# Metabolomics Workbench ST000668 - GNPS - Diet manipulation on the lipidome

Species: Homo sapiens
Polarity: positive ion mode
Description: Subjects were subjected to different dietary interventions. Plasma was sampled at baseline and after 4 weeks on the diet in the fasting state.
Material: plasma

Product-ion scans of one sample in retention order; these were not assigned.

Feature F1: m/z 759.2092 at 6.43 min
757.1391: 146
756.1382: 36
740.5212: 31
599.4999: 29
497.3401: 28
496.3378: 33
185.0744: 257
184.9593: 71
184.8634: 36
184.8496: 31
184.0723: 999
124.9996: 106
86.0973: 48

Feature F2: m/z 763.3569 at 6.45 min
761.5765: 999
760.5724: 45
186.0770: 68
185.0760: 84
184.0728: 206

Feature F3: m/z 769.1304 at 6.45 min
763.5804: 459
762.5749: 84
761.5742: 999
760.5704: 160
759.5675: 111
758.5643: 399
752.5475: 20
721.4767: 51
597.4841: 38
580.5323: 273
579.5329: 105
186.0767: 25
185.0755: 30
184.0720: 229

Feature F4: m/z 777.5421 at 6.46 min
769.5811: 307
768.5801: 86
763.5823: 348
762.5758: 90
761.5751: 999
760.5734: 273
759.5686: 256
758.5660: 805
752.5427: 24
737.4474: 22
721.4777: 101
597.4861: 105
580.5343: 451
579.5322: 176
575.5016: 65
502.3261: 145
478.3271: 106
185.0754: 31
184.0722: 223

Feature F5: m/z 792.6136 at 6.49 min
785.5840: 174
784.5804: 340
783.5682: 205
782.5621: 208
780.5469: 25
760.5753: 66
759.5694: 463
758.5652: 515
748.5671: 623
716.5182: 127
651.5224: 40
607.5048: 35
575.4997: 142
359.2559: 35
185.0753: 55
184.0724: 999

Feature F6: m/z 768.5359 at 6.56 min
761.5768: 203
760.5725: 617
759.5701: 652
758.5671: 293
751.5433: 22
709.4766: 25
627.5251: 275
626.5244: 47
585.4841: 26
579.5301: 234
186.0759: 41
185.0754: 117
184.0724: 999
124.9997: 21

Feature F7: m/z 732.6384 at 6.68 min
730.2603: 36
714.5964: 47
185.0758: 221
184.0728: 999
124.9994: 20

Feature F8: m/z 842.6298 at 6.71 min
842.6331: 221
792.5880: 999
784.5836: 925
184.0728: 285

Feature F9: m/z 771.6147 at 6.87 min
761.5844: 84
760.5797: 815
723.4899: 49
599.4963: 34
577.5138: 30
504.3394: 21
496.3362: 28
186.0759: 32
185.0753: 67
184.0723: 999
124.9992: 31

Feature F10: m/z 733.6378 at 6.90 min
726.5405: 692
585.5216: 237
536.1603: 51
390.2755: 120
337.2727: 257
299.0605: 38
185.0753: 34
184.0728: 999

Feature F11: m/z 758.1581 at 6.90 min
744.5864: 822
733.6154: 36
185.0752: 22
184.0727: 999

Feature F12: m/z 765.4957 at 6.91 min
758.5674: 999
757.6198: 42
744.5869: 91
184.0725: 360

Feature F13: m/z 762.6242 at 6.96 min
760.1454: 71
579.5317: 49
186.0771: 142
185.0757: 366
184.0727: 999
124.9992: 20

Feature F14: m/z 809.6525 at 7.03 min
809.6447: 999
786.5983: 106
750.5101: 20
626.5162: 14
184.0729: 469

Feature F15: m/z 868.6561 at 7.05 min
868.6451: 52
820.6182: 999
810.5970: 336
787.6005: 21
184.0722: 161

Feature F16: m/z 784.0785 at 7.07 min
770.6016: 999
768.5771: 23
629.5377: 43
184.0724: 564

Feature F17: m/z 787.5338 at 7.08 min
785.0792: 197
784.5810: 43
770.5998: 23
604.5348: 20
525.3723: 31
524.3678: 23
185.0746: 294
184.9596: 56
184.8633: 26
184.8503: 28
184.0723: 999
124.9995: 65
86.0973: 28

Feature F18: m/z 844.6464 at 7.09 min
844.6391: 280
791.6108: 101
790.6087: 114
789.6058: 711
786.5970: 999
184.0719: 241

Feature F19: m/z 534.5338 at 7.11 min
516.5129: 90
504.5093: 26
282.2778: 119
264.2672: 999
252.2669: 88

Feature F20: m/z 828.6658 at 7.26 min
770.6014: 28
744.5875: 999
603.5301: 81
184.0727: 293

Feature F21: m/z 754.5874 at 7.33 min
747.6061: 999
613.5456: 142
394.2972: 45
393.2928: 88
392.2897: 57
363.2777: 81
362.2752: 128
361.2716: 86
185.0753: 23
184.0726: 145

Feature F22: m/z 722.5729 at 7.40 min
722.5624: 809
581.5397: 999
580.5359: 142
579.5319: 92
184.0723: 31

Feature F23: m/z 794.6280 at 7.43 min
792.0594: 34
788.6097: 615
184.0728: 999

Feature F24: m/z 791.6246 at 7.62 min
791.6235: 350
788.6143: 999
185.0753: 22
184.0730: 644

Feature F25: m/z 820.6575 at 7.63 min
811.6661: 999
811.5818: 40
793.6502: 22
762.5965: 114
752.5246: 30
184.0730: 668

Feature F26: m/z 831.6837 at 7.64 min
831.6919: 519
822.6342: 999
820.6194: 28
811.6649: 54
773.6392: 53
184.0723: 282

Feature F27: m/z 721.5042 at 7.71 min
721.5052: 999
708.5082: 264
663.4504: 624
607.3889: 267
580.5358: 107
551.3267: 222
495.2623: 244
439.2022: 53
413.2662: 51
184.0724: 42
59.0620: 98

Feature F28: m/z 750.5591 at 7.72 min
750.5558: 186
721.5824: 101
721.5028: 999
708.5073: 119
663.4518: 254
607.3907: 117
580.5369: 117
551.3276: 100
495.2629: 78
439.2016: 21
184.0732: 28

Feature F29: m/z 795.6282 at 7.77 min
795.6269: 999
780.5701: 477
736.5551: 168
721.4750: 28
639.5676: 28
636.5535: 67
619.5267: 19
612.5667: 83
601.5154: 135
597.4839: 26
392.2903: 29
389.3033: 72
339.2873: 16
337.2738: 14
184.0724: 53

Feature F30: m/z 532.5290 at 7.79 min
532.5263: 70
515.4109: 62
391.2831: 214
329.2134: 28
279.1580: 82
209.0801: 70
191.0700: 54
167.0329: 140
151.0959: 65
149.0228: 999
143.0148: 51

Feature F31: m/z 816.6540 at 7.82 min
799.6661: 999
781.6542: 23
758.5681: 86
185.0759: 33
184.0730: 511

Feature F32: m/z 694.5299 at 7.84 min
694.5352: 278
579.5312: 999
436.3402: 145
407.2507: 21
391.2832: 123
383.3303: 272
253.2519: 23
209.0799: 24
167.0310: 26
149.0228: 135

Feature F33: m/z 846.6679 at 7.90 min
835.6581: 86
824.6486: 999
821.6424: 179
813.6813: 160
788.6624: 196
788.6136: 321
787.5647: 21
762.5687: 40
184.0723: 237

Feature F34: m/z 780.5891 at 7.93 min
780.5792: 999
778.0400: 10
762.6027: 8
721.4772: 48
650.5466: 33
639.5672: 116
597.4848: 35
484.2792: 33
426.2982: 10
420.3231: 149
389.3018: 24
361.2719: 237
335.3269: 7
322.3491: 11
264.2665: 25
259.0250: 19
216.9798: 37
203.1809: 11
184.0719: 39
146.9805: 18
133.0999: 8
121.1044: 7

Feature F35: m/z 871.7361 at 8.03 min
871.7325: 148
850.6613: 358
813.6804: 999
184.0721: 184

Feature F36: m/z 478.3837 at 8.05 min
436.3386: 21
391.2813: 193
279.1582: 56
209.0797: 97
191.0698: 54
167.0318: 132
149.0228: 999
88.1118: 85

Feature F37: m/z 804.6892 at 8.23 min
804.6897: 999
786.6885: 13
621.4824: 13
576.5312: 400
553.4551: 555
414.2662: 25
413.2648: 16
186.0768: 58
185.0756: 99
184.0724: 271

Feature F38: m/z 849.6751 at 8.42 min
849.6745: 999
790.6000: 198
760.5815: 986
666.6116: 85
616.5972: 41
550.6265: 50
184.0729: 122

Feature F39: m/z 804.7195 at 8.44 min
745.4706: 22
621.4766: 26
619.5233: 999
529.4559: 47
436.3408: 52
414.2689: 56
413.2651: 59
391.2819: 96
279.1571: 27
186.0773: 46
185.0753: 97
184.0726: 410
149.0229: 31

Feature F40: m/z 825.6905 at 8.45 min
804.6932: 999
804.5445: 122
766.5981: 155
642.6028: 60
621.4799: 21
619.5237: 374
414.2682: 34
413.2644: 40
391.2821: 29
185.0760: 51
184.0723: 293

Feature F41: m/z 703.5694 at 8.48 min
703.5616: 288
680.6609: 399
663.4533: 100
622.6113: 183
614.5670: 39
607.3811: 33
604.5986: 999
586.5874: 92
579.5303: 203
574.5975: 27
551.3273: 43
341.3022: 26
335.2188: 20
313.2782: 32
282.2788: 57
264.2672: 409
252.2673: 41
184.0712: 89

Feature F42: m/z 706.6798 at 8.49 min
706.6784: 868
703.5610: 475
680.6604: 486
680.5801: 24
663.4386: 78
630.6135: 20
622.6125: 179
607.3912: 72
604.5971: 999
586.5876: 121
579.5318: 210
495.2515: 39
341.3039: 29
335.2195: 28
282.2765: 46
264.2676: 329
252.2683: 32
184.0720: 146
59.0625: 350

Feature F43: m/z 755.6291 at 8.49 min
755.6287: 168
706.6788: 999
706.5227: 27
703.5999: 38
703.5618: 363
680.6633: 413
663.4495: 106
648.6278: 31
630.6200: 68
622.6068: 134
614.5604: 34
607.3879: 26
604.5991: 684
586.5870: 121
579.5261: 148
574.5966: 65
551.3151: 29
335.2152: 34
282.2755: 28
264.2674: 166
184.0709: 89
59.0627: 66

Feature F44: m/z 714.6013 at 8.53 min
714.5963: 99
648.6249: 241
648.5502: 23
644.5905: 410
640.5847: 51
630.6161: 999
612.6028: 106
605.5469: 156
604.6002: 63
600.6083: 37
369.3484: 140
341.3031: 31
339.2867: 23
282.2777: 69
264.2676: 511
262.2519: 73
252.2675: 55

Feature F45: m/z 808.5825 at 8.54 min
808.5778: 999
749.5070: 50
714.6012: 139
648.6248: 175
644.5925: 307
640.5848: 26
630.6142: 874
625.5132: 50
612.6035: 79
605.5480: 129
604.5984: 62
600.6010: 19
448.3531: 18
369.3507: 226
361.2716: 29
341.3001: 24
339.2872: 20
282.2769: 43
264.2674: 240
262.2489: 30
184.0723: 102

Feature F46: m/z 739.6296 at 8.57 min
739.6326: 866
698.6053: 533
663.5694: 94
369.3507: 999
295.2263: 83
287.2724: 21
277.2139: 23
243.2106: 22
59.0624: 181

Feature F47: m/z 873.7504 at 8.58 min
873.7480: 34
837.6813: 999
815.6985: 190
778.6064: 314
654.6135: 171
184.0725: 44

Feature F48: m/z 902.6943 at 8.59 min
902.6973: 999
873.7457: 39
873.6553: 36
837.6807: 355
815.6984: 299
778.6046: 113
654.6146: 44
184.0725: 166

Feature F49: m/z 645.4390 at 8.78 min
645.4431: 999
478.3905: 440
478.3792: 91
478.3417: 42
478.3078: 42
449.3410: 278
449.3082: 14
449.2768: 102
436.3597: 54
436.3415: 217
391.2967: 70
391.2763: 202
373.2639: 25
345.1651: 12
279.1622: 64
258.0400: 21
209.0799: 74
191.0684: 36
167.0344: 77
161.1292: 33
149.0232: 427

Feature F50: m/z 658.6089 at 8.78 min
658.6062: 999
656.5773: 262
656.4937: 18
645.6038: 22
645.5804: 15
645.5479: 32
645.4397: 501
591.3651: 25
589.3740: 20
495.4362: 111
478.3859: 132
467.4088: 123
449.3360: 61
439.3751: 50
436.3411: 55
411.3398: 16
391.2795: 63
383.3152: 83
355.2814: 84
279.1587: 25
209.0792: 18
167.0323: 16

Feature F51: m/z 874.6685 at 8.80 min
874.6614: 227
852.6823: 999
837.6772: 514
829.7083: 111
815.5863: 42
793.6199: 32
778.6020: 113
654.6110: 54
184.0723: 154

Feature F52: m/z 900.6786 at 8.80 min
900.6795: 999
876.6802: 776
874.6617: 287
852.6848: 678
841.6010: 158
837.6797: 315
829.7107: 86
817.5948: 30
816.6995: 19
815.5914: 79
793.6320: 19
778.6094: 74
717.6107: 31
654.6161: 26
184.0722: 125

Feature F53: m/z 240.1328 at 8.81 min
240.1331: 105
195.1192: 119
164.0780: 55
149.0203: 61
127.0840: 999
97.0365: 28
85.0401: 141
84.0788: 52

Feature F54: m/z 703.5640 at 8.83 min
703.5608: 999
391.2820: 126
335.2181: 66
279.1577: 33
209.0795: 18
191.0693: 17
184.0722: 68
167.0322: 37
149.0226: 300

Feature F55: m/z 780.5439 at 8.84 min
780.5481: 567
768.6761: 252
768.5854: 213
745.6263: 27
721.4720: 58
703.5598: 999
597.4815: 51
391.2837: 26
335.2160: 42
184.0720: 65

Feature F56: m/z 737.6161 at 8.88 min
737.6180: 536
724.7339: 51
724.6246: 257
724.5447: 70
696.6904: 234
696.5850: 52
679.5696: 34
651.6469: 95
650.6423: 264
650.5752: 44
642.6017: 54
633.6326: 177
632.6312: 999
614.6249: 107
607.5614: 124
581.5433: 70
369.3510: 331
311.2228: 44
293.2102: 37
264.2679: 150
88.1122: 177
59.0621: 152

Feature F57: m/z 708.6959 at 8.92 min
708.6967: 923
672.6258: 999
632.6298: 24
59.0630: 151

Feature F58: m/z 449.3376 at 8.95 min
449.3376: 74
436.3420: 68
391.2813: 124
167.0335: 73
149.0453: 28
149.0228: 302
59.0622: 999

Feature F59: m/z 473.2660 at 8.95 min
473.2686: 143
449.3350: 999
436.3421: 504
436.2659: 46
413.2632: 104
391.2838: 491
279.1530: 92
191.0686: 66
167.0297: 205
149.0227: 772
59.0746: 51
59.0621: 376

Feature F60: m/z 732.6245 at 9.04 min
732.6189: 151
650.6432: 215
650.4690: 135
632.6325: 999
614.6236: 113
602.6272: 26
369.3514: 32
282.2783: 68
264.2680: 447
252.2683: 41
184.0721: 47

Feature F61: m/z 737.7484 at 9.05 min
737.7469: 999
732.6932: 48
732.6174: 161
732.5543: 96
720.5841: 15
702.5836: 10
650.6426: 141
650.4686: 36
646.6464: 13
632.6320: 413
614.6176: 39
602.6258: 9
579.5325: 14
369.3505: 27
282.2785: 12
264.2678: 63
184.0726: 24
88.1127: 205
59.0627: 15

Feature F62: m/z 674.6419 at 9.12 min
674.6358: 999
647.4539: 232
646.6440: 452
646.5695: 53
646.5521: 44
639.6190: 38
628.7747: 17
628.6298: 67
616.6418: 21
413.2645: 773
370.3499: 117
369.3479: 78
368.3338: 28
367.3564: 29
301.1394: 94
296.3027: 28
282.2764: 33
278.2831: 129
266.2819: 22
264.2661: 183
189.0156: 17
130.1599: 28

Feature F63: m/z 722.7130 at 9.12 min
722.7097: 871
685.6110: 258
685.5491: 999
685.4411: 31
685.4200: 30
674.6392: 979
647.4628: 126
646.6469: 425
646.5699: 55
496.4391: 38
468.4111: 137
467.4144: 64
440.3766: 82
439.3713: 31
413.2639: 441
412.3469: 32
411.3445: 42
370.3485: 46
369.3498: 205
317.2057: 86
264.2673: 99
59.0625: 391
